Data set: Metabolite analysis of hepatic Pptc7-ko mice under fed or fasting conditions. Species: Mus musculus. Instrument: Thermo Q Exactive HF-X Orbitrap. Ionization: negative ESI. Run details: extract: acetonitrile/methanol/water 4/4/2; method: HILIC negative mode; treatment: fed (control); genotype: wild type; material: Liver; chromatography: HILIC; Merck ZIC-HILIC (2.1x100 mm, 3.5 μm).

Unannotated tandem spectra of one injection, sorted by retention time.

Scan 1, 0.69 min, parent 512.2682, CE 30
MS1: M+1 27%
          m/z (Th)  RelativeIntensity
=====================================
           512.269                999

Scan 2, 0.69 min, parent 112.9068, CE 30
          m/z (Th)  RelativeIntensity
=====================================
            68.995                999

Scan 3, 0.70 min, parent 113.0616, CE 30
          m/z (Th)  RelativeIntensity
=====================================
            68.995                999

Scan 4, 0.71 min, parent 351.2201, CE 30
          m/z (Th)  RelativeIntensity
=====================================
            79.956                 84
            80.964                 38
            96.959                 45
           255.233                791
           269.212                 73
           271.062                 42
           271.097                224
           271.133                 72
           273.195                600
           274.881                 37
           351.219                999

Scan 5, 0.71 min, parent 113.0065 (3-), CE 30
          m/z (Th)  RelativeIntensity
=====================================
            68.995                999

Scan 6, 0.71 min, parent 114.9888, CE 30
          m/z (Th)  RelativeIntensity
=====================================
            68.995                999
            97.930                 45
           114.989                 78

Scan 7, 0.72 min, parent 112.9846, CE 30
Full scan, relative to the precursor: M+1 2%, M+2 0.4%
          m/z (Th)  RelativeIntensity
=====================================
            68.995                999
           112.985                 69

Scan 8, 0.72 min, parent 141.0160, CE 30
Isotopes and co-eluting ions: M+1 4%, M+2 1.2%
          m/z (Th)  RelativeIntensity
=====================================
            59.013                999
           141.020                250

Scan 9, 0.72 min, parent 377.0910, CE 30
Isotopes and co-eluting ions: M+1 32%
          m/z (Th)  RelativeIntensity
=====================================
            61.987                999
            80.964                 85
            96.959                423
           112.985                169
           124.007                243
           194.939                 81
           236.106                 85
           243.018                104
           264.158                101
           274.880                471
           277.878                125
           282.252                183
           292.892                384
           293.179                 99
           295.889                152
           298.116                558
           314.873                274
           317.870                279

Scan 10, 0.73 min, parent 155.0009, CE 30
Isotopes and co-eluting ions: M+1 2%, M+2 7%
          m/z (Th)  RelativeIntensity
=====================================
            59.013                999

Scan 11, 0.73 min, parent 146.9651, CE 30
          m/z (Th)  RelativeIntensity
=====================================
            61.987                999

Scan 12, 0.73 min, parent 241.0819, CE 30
          m/z (Th)  RelativeIntensity
=====================================
            93.034                 99
           119.049                590
           121.029                999
           135.044                428
           147.044                 91
           196.961                 71
           197.154                 90
           198.067                 61

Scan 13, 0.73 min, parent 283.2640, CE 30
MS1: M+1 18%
          m/z (Th)  RelativeIntensity
=====================================
           163.060                  6
           283.264                999

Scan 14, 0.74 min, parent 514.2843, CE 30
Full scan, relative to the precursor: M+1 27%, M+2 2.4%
          m/z (Th)  RelativeIntensity
=====================================
            61.987                 19
           514.284                999

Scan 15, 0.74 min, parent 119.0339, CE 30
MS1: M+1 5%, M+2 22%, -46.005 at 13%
          m/z (Th)  RelativeIntensity
=====================================
            59.013                999
            61.987                608
           101.923                368

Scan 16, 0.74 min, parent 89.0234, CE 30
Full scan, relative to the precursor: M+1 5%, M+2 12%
          m/z (Th)  RelativeIntensity
=====================================
            60.992                  6
            62.003                  6
            71.013                 23
            87.008                 17
            89.023                999

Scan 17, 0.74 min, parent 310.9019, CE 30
          m/z (Th)  RelativeIntensity
=====================================
           274.881                999
           292.891                556

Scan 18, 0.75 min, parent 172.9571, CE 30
          m/z (Th)  RelativeIntensity
=====================================
           154.946                999
           172.957                146

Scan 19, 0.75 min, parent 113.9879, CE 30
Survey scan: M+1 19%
          m/z (Th)  RelativeIntensity
=====================================
            68.995                999
            69.998                897
           113.988                143

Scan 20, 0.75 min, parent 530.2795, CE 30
          m/z (Th)  RelativeIntensity
=====================================
            54.935                 36
            61.987                105
           181.150                 37
           371.379                 43
           377.667                 44
           410.044                 49
           440.790                 44
           452.358                 47
           530.281                999

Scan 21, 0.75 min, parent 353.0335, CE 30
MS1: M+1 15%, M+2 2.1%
          m/z (Th)  RelativeIntensity
=====================================
           273.077                999
           353.033                 49

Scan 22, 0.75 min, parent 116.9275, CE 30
          m/z (Th)  RelativeIntensity
=====================================
            99.925                106
           116.928                999

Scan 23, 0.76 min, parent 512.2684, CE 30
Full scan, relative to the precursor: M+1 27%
          m/z (Th)  RelativeIntensity
=====================================
           512.269                999

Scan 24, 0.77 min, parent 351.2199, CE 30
          m/z (Th)  RelativeIntensity
=====================================
            79.956                144
            80.964                 47
            96.959                110
           151.039                 41
           255.233                810
           269.212                127
           271.062                 58
           271.098                194
           271.134                398
           273.195                728
           274.880                 37
           351.218                999

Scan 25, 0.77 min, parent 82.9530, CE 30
          m/z (Th)  RelativeIntensity
=====================================
            66.958                 37
            82.953                999

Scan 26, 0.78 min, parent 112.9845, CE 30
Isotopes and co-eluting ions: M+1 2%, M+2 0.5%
          m/z (Th)  RelativeIntensity
=====================================
            68.995                999
           112.985                 69

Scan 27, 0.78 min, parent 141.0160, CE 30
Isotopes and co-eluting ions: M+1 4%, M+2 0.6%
          m/z (Th)  RelativeIntensity
=====================================
            59.013                999
           141.020                170

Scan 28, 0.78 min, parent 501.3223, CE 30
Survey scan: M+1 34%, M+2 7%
          m/z (Th)  RelativeIntensity
=====================================
           409.311                 13
           501.322                999

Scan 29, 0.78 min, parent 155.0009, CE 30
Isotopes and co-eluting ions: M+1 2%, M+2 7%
          m/z (Th)  RelativeIntensity
=====================================
            59.013                999

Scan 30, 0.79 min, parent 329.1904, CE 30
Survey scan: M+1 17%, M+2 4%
          m/z (Th)  RelativeIntensity
=====================================
            59.013                120
            91.957                 95
            93.891                 86
           102.038                 89
           119.901                 93
           124.006                317
           148.164                 83
           228.804                 90
           228.819                 92
           251.213                201
           283.200                 88
           300.055                105
           329.192                999

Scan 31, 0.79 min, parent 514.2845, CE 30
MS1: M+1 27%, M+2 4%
          m/z (Th)  RelativeIntensity
=====================================
            61.987                 15
           514.284                999

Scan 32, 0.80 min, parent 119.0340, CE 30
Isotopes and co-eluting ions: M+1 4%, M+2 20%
          m/z (Th)  RelativeIntensity
=====================================
            59.013                999
            61.987                423
            76.002                358
            90.977                438
           101.923                382
           101.959                430
           112.919                369

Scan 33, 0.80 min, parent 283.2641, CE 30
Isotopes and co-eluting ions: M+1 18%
          m/z (Th)  RelativeIntensity
=====================================
           163.060                  5
           283.264                999

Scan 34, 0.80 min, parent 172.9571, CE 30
          m/z (Th)  RelativeIntensity
=====================================
           154.947                999
           172.957                140

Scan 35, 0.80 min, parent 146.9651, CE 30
          m/z (Th)  RelativeIntensity
=====================================
            57.975                 64
            61.987                999

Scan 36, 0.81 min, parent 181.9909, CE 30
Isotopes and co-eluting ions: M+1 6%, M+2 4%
          m/z (Th)  RelativeIntensity
=====================================
           138.055                 39
           181.991                999

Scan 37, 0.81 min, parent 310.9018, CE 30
          m/z (Th)  RelativeIntensity
=====================================
           274.881                999
           292.891                594

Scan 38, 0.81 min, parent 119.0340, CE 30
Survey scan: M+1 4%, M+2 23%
          m/z (Th)  RelativeIntensity
=====================================
            61.987                216
            77.039                370
            79.956                999
            93.034                224
            94.029                524

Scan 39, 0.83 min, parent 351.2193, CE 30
          m/z (Th)  RelativeIntensity
=====================================
            96.959                111
           227.003                 82
           255.233                432
           269.046                235
           269.212                 37
           271.051                101
           273.195                731
           351.218                999

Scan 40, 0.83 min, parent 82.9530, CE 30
          m/z (Th)  RelativeIntensity
=====================================
            66.958                 40
            82.953                999

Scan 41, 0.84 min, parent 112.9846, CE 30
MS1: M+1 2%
          m/z (Th)  RelativeIntensity
=====================================
            68.995                999
           112.985                 75

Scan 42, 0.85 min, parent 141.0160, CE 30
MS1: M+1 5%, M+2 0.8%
          m/z (Th)  RelativeIntensity
=====================================
            59.013                999
           141.020                253

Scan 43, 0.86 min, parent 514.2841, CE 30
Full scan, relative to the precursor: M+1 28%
          m/z (Th)  RelativeIntensity
=====================================
            61.987                 17
           514.285                999

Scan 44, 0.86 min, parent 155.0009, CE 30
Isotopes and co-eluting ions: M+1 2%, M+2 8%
          m/z (Th)  RelativeIntensity
=====================================
            59.013                999

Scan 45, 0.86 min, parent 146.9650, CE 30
          m/z (Th)  RelativeIntensity
=====================================
            57.975                294
            61.987                999

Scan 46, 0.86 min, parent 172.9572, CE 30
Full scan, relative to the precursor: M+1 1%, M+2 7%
          m/z (Th)  RelativeIntensity
=====================================
           154.947                999
           172.957                141

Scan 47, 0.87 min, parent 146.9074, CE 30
          m/z (Th)  RelativeIntensity
=====================================
            57.975                353
            61.987                999
           146.907                601

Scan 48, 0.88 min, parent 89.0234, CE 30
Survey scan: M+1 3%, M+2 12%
          m/z (Th)  RelativeIntensity
=====================================
            71.013                 25
            71.920                  5
            72.992                  5
            87.008                 18
            89.023                999

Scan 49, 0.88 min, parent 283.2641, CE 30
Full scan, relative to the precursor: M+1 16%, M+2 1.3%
          m/z (Th)  RelativeIntensity
=====================================
           163.060                  6
           283.264                999

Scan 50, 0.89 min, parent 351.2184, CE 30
          m/z (Th)  RelativeIntensity
=====================================
            96.959                333
           171.950                 47
           172.958                 86
           255.233                403
           269.046                247
           271.062                757
           273.195                805
           274.880                 39
           292.891                 39
           351.218                999

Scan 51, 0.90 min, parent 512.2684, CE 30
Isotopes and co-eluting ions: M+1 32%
          m/z (Th)  RelativeIntensity
=====================================
           512.269                999

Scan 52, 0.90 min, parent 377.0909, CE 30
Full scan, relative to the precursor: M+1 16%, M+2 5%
          m/z (Th)  RelativeIntensity
=====================================
            57.975                 62
            61.987                805
            80.964                 62
            96.959                999
           124.006                397
           194.939                 80
           243.018                118
           252.128                 59
           274.881                450
           277.877                206
           282.252                 67
           292.891                423
           293.179                 93
           295.888                113
           298.116                133
           314.873                291
           316.871                 61
           317.870                180

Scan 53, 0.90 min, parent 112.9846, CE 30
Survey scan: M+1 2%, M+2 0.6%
          m/z (Th)  RelativeIntensity
=====================================
            68.995                999
           112.985                 79

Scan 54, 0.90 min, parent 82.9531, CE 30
          m/z (Th)  RelativeIntensity
=====================================
            66.958                 36
            82.953                999

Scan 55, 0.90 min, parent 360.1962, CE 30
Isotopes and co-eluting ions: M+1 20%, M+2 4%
          m/z (Th)  RelativeIntensity
=====================================
           333.185                999

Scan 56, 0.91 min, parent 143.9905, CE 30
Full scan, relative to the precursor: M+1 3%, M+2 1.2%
          m/z (Th)  RelativeIntensity
=====================================
            61.987                999
           143.993                221

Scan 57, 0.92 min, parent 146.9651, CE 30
          m/z (Th)  RelativeIntensity
=====================================
            57.975                296
            61.987                999

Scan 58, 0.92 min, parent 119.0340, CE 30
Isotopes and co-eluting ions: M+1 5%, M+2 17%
          m/z (Th)  RelativeIntensity
=====================================
            61.987                301
            77.039                179
            79.956                999
            93.034                257

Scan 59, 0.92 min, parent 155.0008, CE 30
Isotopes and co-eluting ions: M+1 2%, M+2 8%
          m/z (Th)  RelativeIntensity
=====================================
            59.013                999

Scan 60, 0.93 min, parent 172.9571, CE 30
          m/z (Th)  RelativeIntensity
=====================================
           154.947                999
           172.957                149

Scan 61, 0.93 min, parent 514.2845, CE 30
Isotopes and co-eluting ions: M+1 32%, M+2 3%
          m/z (Th)  RelativeIntensity
=====================================
            61.987                 24
           514.284                999

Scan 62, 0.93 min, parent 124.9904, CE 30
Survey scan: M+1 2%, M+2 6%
          m/z (Th)  RelativeIntensity
=====================================
            96.959                999
           124.990                799

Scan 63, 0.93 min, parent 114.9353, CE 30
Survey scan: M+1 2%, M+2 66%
          m/z (Th)  RelativeIntensity
=====================================
            97.930                  5
           114.935                999

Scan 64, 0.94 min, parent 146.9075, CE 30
          m/z (Th)  RelativeIntensity
=====================================
            57.975                230
            61.987                999
           146.907                417

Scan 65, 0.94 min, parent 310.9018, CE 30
          m/z (Th)  RelativeIntensity
=====================================
           274.881                999
           292.891                568

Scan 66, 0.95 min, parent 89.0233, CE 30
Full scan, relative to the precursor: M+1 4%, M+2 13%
          m/z (Th)  RelativeIntensity
=====================================
            60.992                  8
            62.002                 13
            71.013                 27
            87.008                 21
            89.023                999

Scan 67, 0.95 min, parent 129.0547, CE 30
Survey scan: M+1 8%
          m/z (Th)  RelativeIntensity
=====================================
            55.054                 80
            57.033                109
            62.026                 68
            85.065                126
           102.049                 92
           129.055                999

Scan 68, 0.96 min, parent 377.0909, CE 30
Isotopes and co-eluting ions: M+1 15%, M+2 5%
          m/z (Th)  RelativeIntensity
=====================================
            61.987                735
            96.959                999
           124.006                460
           194.939                 77
           228.134                 48
           236.105                 51
           243.018                100
           244.021                 51
           261.906                 55
           274.881                294
           277.877                 74
           292.892                298
           293.179                 87
           296.154                 81
           298.118                134
           314.874                133
           317.871                129
           360.147                 61

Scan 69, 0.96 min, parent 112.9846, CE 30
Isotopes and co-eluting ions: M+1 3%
          m/z (Th)  RelativeIntensity
=====================================
            68.995                999
           112.985                 78

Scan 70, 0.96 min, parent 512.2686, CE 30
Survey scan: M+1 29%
          m/z (Th)  RelativeIntensity
=====================================
           512.269                999

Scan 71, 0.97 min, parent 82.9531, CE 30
          m/z (Th)  RelativeIntensity
=====================================
            66.958                 39
            82.953                999

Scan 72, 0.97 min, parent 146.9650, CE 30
          m/z (Th)  RelativeIntensity
=====================================
            57.975                267
            61.987                999

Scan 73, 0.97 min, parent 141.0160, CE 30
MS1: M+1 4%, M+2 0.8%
          m/z (Th)  RelativeIntensity
=====================================
            59.013                999
           141.020                231

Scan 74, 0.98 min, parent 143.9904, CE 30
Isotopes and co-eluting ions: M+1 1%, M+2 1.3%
          m/z (Th)  RelativeIntensity
=====================================
            61.987                999
           132.002                 41
